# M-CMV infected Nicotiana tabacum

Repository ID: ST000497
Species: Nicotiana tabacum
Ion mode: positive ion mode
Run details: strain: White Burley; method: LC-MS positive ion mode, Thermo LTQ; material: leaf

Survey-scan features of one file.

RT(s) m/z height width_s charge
142 323.2 4.3e4 2 -
142 240.1 1.4e4 2 -
143 310.2 1.6e4 5 -
143 174.2 4.2e4 2 -
143 294.2 1.5e4 4 -
143 516.9 1.4e4 2 -
144 482.5 3.1e4 2 1
144 265.3 2.5e4 2 -
144 224.2 1.8e4 8 -
144 157.1 1.7e4 23 -
144 445.6 1.5e4 8 -
144 450.2 1.4e4 2 -
144 442.1 7.7e4 2 1
144 295.1 7.0e4 2 1
144 152.1 5.2e4 3 -
144 195.2 3.7e4 23 -
144 254.2 1.5e4 4 -
146 340.2 2.3e4 2 -
146 268.2 2.0e4 8 -
146 726.6 1.9e4 2 -
146 416.3 1.8e4 3 -
146 353.2 1.6e4 3 -
146 345.3 1.5e4 3 -
146 504.0 6.4e4 2 1
146 509.4 5.4e4 2 1
146 182.1 4.8e4 3 -
146 219.2 4.5e4 2 -
146 389.6 3.8e4 3 -
146 292.4 3.3e4 9 -
146 583.6 2.6e4 4 -
146 487.0 1.8e4 1 1
146 482.4 1.8e4 4 -
147 379.4 1.7e4 2 -
147 172.2 1.6e4 12 -
147 374.0 5.1e4 4 1
147 189.2 1.7e4 6 -
148 564.5 3.2e4 3 1
148 308.3 2.7e4 2 -
148 192.2 2.6e4 2 -
148 568.5 2.2e4 3 1
148 359.3 1.5e4 2 -
148 547.8 3.6e4 3 -
148 453.9 3.6e4 2 -
148 272.3 1.9e4 3 -
148 440.2 1.6e4 3 1
149 724.5 4.0e4 2 -
149 710.0 3.6e4 2 -
149 730.3 3.4e4 4 -
149 105.1 2.9e4 21 -
149 439.3 2.8e4 3 -
149 262.4 2.3e4 2 -
149 333.4 2.1e4 2 -
149 428.2 1.6e4 3 -
149 761.5 1.4e4 2 -
149 516.8 1.5e4 2 -
150 496.4 2.1e4 2 -
150 484.4 2.1e4 4 1
150 295.1 4.2e4 2 -
150 466.3 1.5e4 3 -
150 416.3 1.6e4 3 -
151 246.2 4.6e4 2 1
151 257.4 4.2e4 2 -
151 346.1 3.9e4 2 1
151 227.1 6.0e4 2 1
151 392.0 4.4e4 1 -
152 218.2 2.1e4 7 -
152 174.2 7.5e4 2 1
152 193.2 6.7e4 2 -
152 309.2 3.4e4 2 -
152 370.1 2.6e4 2 -
152 349.4 2.2e4 3 -
152 583.8 1.9e4 5 1
152 285.2 1.7e4 2 -
153 413.2 3.9e4 2 1
153 303.4 2.6e4 3 -
153 314.2 2.4e4 2 -
153 258.3 1.6e4 4 -
153 139.1 2.7e4 3 -
153 578.6 2.4e4 3 -
153 390.0 2.2e4 3 -
153 433.3 1.9e4 2 1
153 399.8 1.4e4 3 -
154 354.1 3.6e4 2 -
154 616.5 3.4e4 2 -
154 287.1 3.3e4 10 -
154 622.1 3.3e4 3 -
154 464.3 2.6e4 2 1
154 385.2 1.5e4 3 -
154 469.3 1.5e4 3 -
154 210.1 3.8e4 5 -
154 564.5 2.6e4 2 1
155 568.4 2.4e4 2 -
155 290.2 1.5e4 6 -
155 235.2 1.4e4 5 -
155 388.0 3.4e4 2 -
155 389.1 1.6e4 9 -
156 211.2 5.5e4 2 -
156 472.5 4.3e4 2 1
156 421.5 3.8e4 2 1
156 234.1 3.2e4 6 -
